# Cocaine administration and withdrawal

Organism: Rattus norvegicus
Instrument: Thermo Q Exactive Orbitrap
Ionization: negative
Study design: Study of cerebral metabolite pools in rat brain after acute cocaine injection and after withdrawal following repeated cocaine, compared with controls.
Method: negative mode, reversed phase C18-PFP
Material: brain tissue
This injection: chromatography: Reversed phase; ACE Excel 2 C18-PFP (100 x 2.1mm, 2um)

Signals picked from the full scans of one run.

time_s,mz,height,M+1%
316,275.2,4.8e6,20
316,399.1,1.6e5,32
316,233.2,5.8e4,15
317,311.2,4.2e5,20
317,855.4,2.3e5,-
317,263.2,1.0e5,14
317,287.3,6.9e4,18
317,542.2,4.6e4,41
317,251.3,4.4e6,17
317,239.2,1.5e6,16
317,856.0,1.1e6,49
317,617.3,6.3e5,29
317,291.2,6.5e4,26
317,859.1,5.3e4,-
317,812.1,5.2e4,49
317,269.3,4.6e4,-
318,925.7,1.0e5,-
318,518.3,1.0e5,27
318,818.3,7.0e4,46
318,254.4,4.4e6,14
318,593.3,8.3e5,32
318,353.3,4.8e4,-
318,811.5,4.3e4,-
318,227.2,1.4e7,16
318,482.2,7.3e4,-
319,504.9,4.1e5,-
319,455.9,8.6e4,-
319,301.2,4.2e7,21
319,277.2,2.4e7,17
319,602.7,3.7e6,33
319,569.4,5.9e5,33
319,556.0,3.1e5,-
319,858.1,1.6e5,-
319,580.9,1.5e5,-
319,346.4,7.5e4,33
319,662.5,5.0e4,-
319,289.3,5.0e4,-
319,295.4,4.8e4,-
319,626.4,4.7e4,-
319,516.9,4.4e4,-
319,554.5,7.6e5,-
319,265.3,2.7e5,-
319,553.7,1.3e5,-
319,481.2,1.0e5,-
319,266.3,8.4e4,-
319,446.4,6.6e4,-
320,530.8,1.2e6,48
320,325.2,4.5e5,36
320,529.5,1.6e5,-
320,637.2,1.1e5,-
320,766.5,8.9e4,-
320,939.2,8.0e4,-
320,700.2,4.8e4,-
320,253.2,1.0e8,17
320,506.9,1.5e7,28
320,506.0,1.9e6,-
320,298.9,2.8e5,-
320,324.3,2.1e5,-
320,718.8,5.1e4,-
320,656.5,4.9e4,-
320,285.8,4.4e4,-
320,293.3,4.3e4,-
321,619.3,1.5e6,36
321,495.1,4.7e5,-
321,595.3,2.1e6,26
321,612.4,6.9e4,-
321,271.2,5.9e4,-
321,241.2,5.7e6,15
321,556.1,1.3e5,-
322,556.9,2.4e5,-
322,315.2,1.1e5,-
322,333.4,8.3e4,-
322,269.2,5.7e4,-
322,499.3,4.5e4,-
322,832.8,4.3e4,-
322,327.2,6.0e6,22
322,630.7,7.1e5,-
322,629.7,2.3e5,-
322,521.5,1.7e5,-
322,544.8,1.3e5,-
322,532.7,9.9e4,-
323,303.2,4.3e7,21
323,606.8,3.0e6,32
323,481.3,8.8e5,26
323,605.7,3.8e5,-
323,784.5,9.1e4,-
323,649.6,8.2e4,-
323,279.3,5.7e7,18
323,558.9,6.8e6,35
323,582.8,6.1e6,17
323,558.2,1.5e6,-
323,339.3,3.0e5,16
323,580.4,1.0e5,-
323,826.8,6.6e4,-
324,621.4,1.8e5,26
324,638.4,1.3e5,-
324,292.3,9.4e4,-
324,496.3,7.7e4,-
324,759.6,5.3e4,47
324,546.9,5.4e5,50
